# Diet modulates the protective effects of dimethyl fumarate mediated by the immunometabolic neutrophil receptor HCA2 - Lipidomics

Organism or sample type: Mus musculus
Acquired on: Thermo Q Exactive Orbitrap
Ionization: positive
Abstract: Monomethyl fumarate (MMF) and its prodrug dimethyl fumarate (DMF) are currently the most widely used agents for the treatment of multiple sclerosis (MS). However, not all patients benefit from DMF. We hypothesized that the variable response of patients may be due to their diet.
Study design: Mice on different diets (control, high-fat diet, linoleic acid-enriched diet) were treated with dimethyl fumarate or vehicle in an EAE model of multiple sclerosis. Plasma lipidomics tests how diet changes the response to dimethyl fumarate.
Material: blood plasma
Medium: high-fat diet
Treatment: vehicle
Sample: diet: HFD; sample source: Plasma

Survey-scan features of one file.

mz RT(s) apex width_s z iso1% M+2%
963.626 1004 5.1e5 18 1 63 55
874.747 1004 4.9e5 12 1 49 -
840.643 1004 4.8e5 15 1 38 -
1347.010 1004 4.6e5 10 2 194 -
772.658 1004 4.6e5 29 1 57 -
939.660 1004 4.5e5 12 - - -
669.618 1004 4.4e5 14 - - -
1245.604 1004 4.3e5 19 1 66 -
1031.612 1004 3.8e5 19 1 97 -
1058.631 1004 3.6e5 20 1 65 -
1099.601 1004 3.5e5 18 1 46 -
1126.622 1004 3.0e5 19 - - -
933.694 1004 2.6e5 19 1 58 -
899.650 1004 2.2e5 13 - - -
1153.845 1004 1.9e5 15 - - -
828.682 1008 4.2e6 18 1 53 14
844.677 1008 2.8e6 21 1 52 15
922.658 1008 1.6e6 18 1 57 19
877.726 1008 1.3e6 18 1 58 -
912.764 1008 8.8e5 18 1 74 -
904.715 1008 7.4e5 26 1 60 -
629.547 1008 6.4e5 18 - - -
1732.409 1008 5.9e5 12 1 148 -
1055.659 1008 5.6e5 18 1 65 -
866.659 1008 5.5e5 19 1 57 -
1123.648 1008 5.3e5 18 1 66 -
906.171 1008 5.2e5 12 - - -
1191.634 1008 2.7e5 23 1 100 -
836.615 1008 2.7e5 37 - - -
1194.605 1008 2.5e5 15 1 70 -
940.165 1008 2.4e5 12 - - -
1191.780 1008 2.2e5 23 1 95 -
1259.620 1008 2.1e5 21 1 80 -
1007.645 1008 1.8e5 13 - - -
1167.590 1008 1.8e5 23 1 103 84
934.647 1008 1.7e5 19 - - -
917.719 1011 2.2e6 21 1 53 -
998.756 1011 1.1e6 8 1 55 -
937.743 1011 3.5e5 20 1 49 -
1208.808 1011 2.0e5 20 1 67 -
1649.372 1014 2.9e6 16 1 105 61
614.623 1014 9.6e5 10 1 48 -
1717.358 1014 2.9e5 7 - - -
812.698 1016 1.1e7 10 1 51 14
632.634 1016 6.3e6 10 1 44 10
1647.371 1016 1.2e6 9 - - -
786.638 1016 1.0e6 10 1 45 -
902.665 1016 7.2e5 10 1 54 -
1038.641 1016 3.8e5 10 1 47 -
808.621 1016 2.4e5 9 1 41 -
1106.629 1016 2.2e5 7 1 65 -
645.620 1016 2.0e5 7 - - -
892.638 1016 1.8e5 10 1 50 -
920.312 1017 4.7e6 9 1 91 78
891.704 1017 3.9e5 14 1 82 -
865.688 1017 2.4e5 43 - - -
1174.617 1017 1.7e5 9 - - -
670.611 1019 2.7e6 11 1 46 -
630.619 1019 1.3e6 11 1 54 -
672.626 1019 1.2e6 10 1 43 11
650.645 1019 9.4e5 11 1 48 12
648.630 1019 7.0e5 9 1 45 -
894.696 1021 5.4e6 16 1 57 22
916.675 1021 6.0e5 16 1 57 20
734.630 1021 2.1e5 17 1 55 -
661.539 1021 1.9e5 9 - - -
739.585 1023 2.8e5 12 1 53 -
984.666 1023 1.9e5 16 1 74 -
765.602 1024 1.6e6 10 1 53 15
760.647 1024 1.3e6 10 1 53 16
1000.776 1024 9.7e5 11 1 65 26
599.505 1024 2.3e5 21 1 42 -
781.579 1024 2.2e5 8 - - -
665.552 1026 1.8e5 11 1 53 -
646.613 1029 2.4e6 11 1 42 9
624.631 1029 1.5e6 11 1 45 10
684.629 1029 4.4e5 11 1 46 -
606.620 1029 4.0e5 11 1 45 -
1054.301 1029 3.5e5 9 1 92 84
644.636 1032 1.8e5 11 1 41 -
915.708 1034 5.5e5 13 1 50 -
701.549 1034 2.4e5 13 1 47 -
910.753 1034 2.1e5 15 1 62 -
769.613 1035 6.3e5 11 1 55 15
747.631 1037 6.0e5 11 1 51 14
960.667 1037 2.0e5 18 1 60 21
870.697 1039 5.3e6 18 1 56 17
892.678 1039 5.2e5 18 1 62 -
785.589 1039 3.9e5 11 - - -
733.613 1039 3.8e5 18 1 53 19
976.776 1039 3.0e5 12 1 74 -
819.724 1039 2.8e5 16 1 18 -
986.759 1039 2.6e5 12 1 60 -
751.625 1039 2.5e5 10 1 55 -
773.604 1039 2.3e5 8 1 53 20
836.697 1039 2.2e5 8 - - -
840.705 1039 2.0e5 14 - - -
690.638 1040 3.1e6 10 1 46 11
668.656 1040 2.8e6 10 1 46 11
650.646 1040 4.0e5 10 1 49 23
1326.262 1040 3.2e5 7 1 82 37
866.701 1040 2.8e5 19 - - -
618.619 1042 6.2e6 10 1 45 10
636.630 1042 2.8e6 11 1 49 12
1294.235 1042 7.6e5 8 1 97 48
600.609 1042 6.4e5 11 1 46 12
674.586 1042 2.9e5 11 1 56 -
867.706 1044 2.7e5 22 1 48 -
829.718 1049 3.9e6 17 1 54 15
851.700 1049 8.0e5 17 1 52 -
791.617 1049 7.4e5 12 1 55 15
912.768 1049 7.2e5 18 1 69 -
786.663 1049 6.4e5 12 - - -
918.727 1049 6.2e5 20 - - -
832.680 1049 2.0e5 15 1 53 -
808.705 1050 1.9e5 12 1 48 -
774.638 1050 1.9e5 22 1 47 -
826.716 1050 1.8e5 10 1 62 -
848.697 1052 7.2e5 10 1 52 16
858.692 1052 2.4e5 18 1 62 -
707.596 1054 2.4e5 11 1 45 -
841.633 1054 1.8e5 23 1 56 -
647.560 1055 5.6e5 10 1 42 -
984.741 1055 3.0e5 12 1 67 -
1006.725 1055 2.3e5 12 1 63 -
919.738 1057 2.7e6 16 1 59 -
893.723 1057 1.2e6 18 1 54 -
879.745 1057 9.8e5 17 1 61 -
914.783 1057 7.6e5 18 1 58 -
634.651 1057 6.8e5 10 1 44 11
962.759 1057 4.5e5 10 1 66 -
656.633 1057 4.0e5 10 1 47 -
853.731 1057 4.0e5 14 1 53 -
935.710 1057 2.3e5 16 1 58 -
995.334 1059 1.4e6 9 1 90 57
994.333 1059 1.4e6 9 - - -
689.571 1059 5.8e5 13 1 42 13
988.776 1059 3.3e5 14 1 61 -
684.614 1059 3.3e5 13 1 47 15
627.536 1059 1.9e5 26 1 35 -
1010.757 1059 1.9e5 14 1 62 -
715.586 1061 9.3e5 9 1 50 12
710.631 1061 5.6e5 13 1 48 13
911.676 1062 9.7e5 11 1 59 22
906.721 1062 9.6e5 11 1 60 23
628.375 1062 7.4e5 13 1 37 10
965.808 1062 4.8e5 13 1 60 20
836.653 1062 2.5e5 11 - - -
817.633 1064 5.0e5 12 1 61 18
812.678 1064 4.6e5 15 - - -
960.787 1064 4.1e5 9 1 61 -
660.627 1066 8.4e5 11 1 44 11
608.635 1066 8.0e5 9 1 44 -
638.645 1066 6.7e5 9 1 45 9
813.686 1066 4.5e5 64 - - -
1128.318 1066 4.1e5 9 1 106 109
605.549 1066 4.1e5 11 1 42 -
630.617 1066 4.0e5 9 1 45 -
631.564 1066 3.5e5 12 1 55 -
788.655 1066 2.7e5 16 1 54 -
698.644 1066 2.1e5 11 1 42 -
1015.698 1069 2.2e5 9 1 82 24
1028.807 1069 1.7e5 12 1 68 -
741.601 1070 7.8e6 10 1 50 13
736.646 1070 5.6e6 12 1 51 14
519.441 1070 1.4e6 10 1 37 -
757.575 1070 9.7e5 8 - - -
439.378 1070 2.8e5 11 1 35 -
922.724 1070 1.9e5 12 - - -
852.682 1073 2.3e5 28 - - -
701.548 1073 1.9e5 11 1 50 -
704.653 1073 1.8e5 14 1 55 -
683.594 1074 3.2e5 9 1 44 -
838.666 1074 2.5e5 6 1 77 -
830.698 1076 1.6e6 24 1 50 18
1391.237 1076 1.1e6 7 1 91 38
709.694 1076 5.4e5 9 1 40 -
708.697 1076 5.1e5 9 - - -
988.771 1076 3.3e5 11 1 69 -
1300.280 1076 3.1e5 8 1 99 -
884.709 1076 2.5e5 15 1 63 -
632.578 1076 1.9e5 11 - - -
1322.263 1078 8.1e6 8 1 93 47
614.623 1078 3.1e6 11 1 47 11
880.714 1078 1.7e6 17 1 56 38
688.599 1078 1.0e6 11 1 54 14
912.764 1078 6.1e5 16 1 69 -
1417.252 1078 5.7e5 9 1 96 51
804.684 1078 4.9e5 25 1 52 16
264.268 1078 4.1e5 9 - - -
888.708 1078 4.1e5 11 1 50 -
740.613 1078 4.1e5 11 - - -
602.622 1078 3.6e5 11 1 45 -
944.576 1078 2.5e5 11 1 56 -
876.589 1078 2.2e5 8 - - -
1015.788 1078 2.0e5 12 - - -
894.658 1078 1.9e5 9 - - -
1012.564 1078 1.8e5 8 - - -
767.615 1080 2.2e6 12 1 50 15
762.659 1080 2.0e6 12 1 51 17
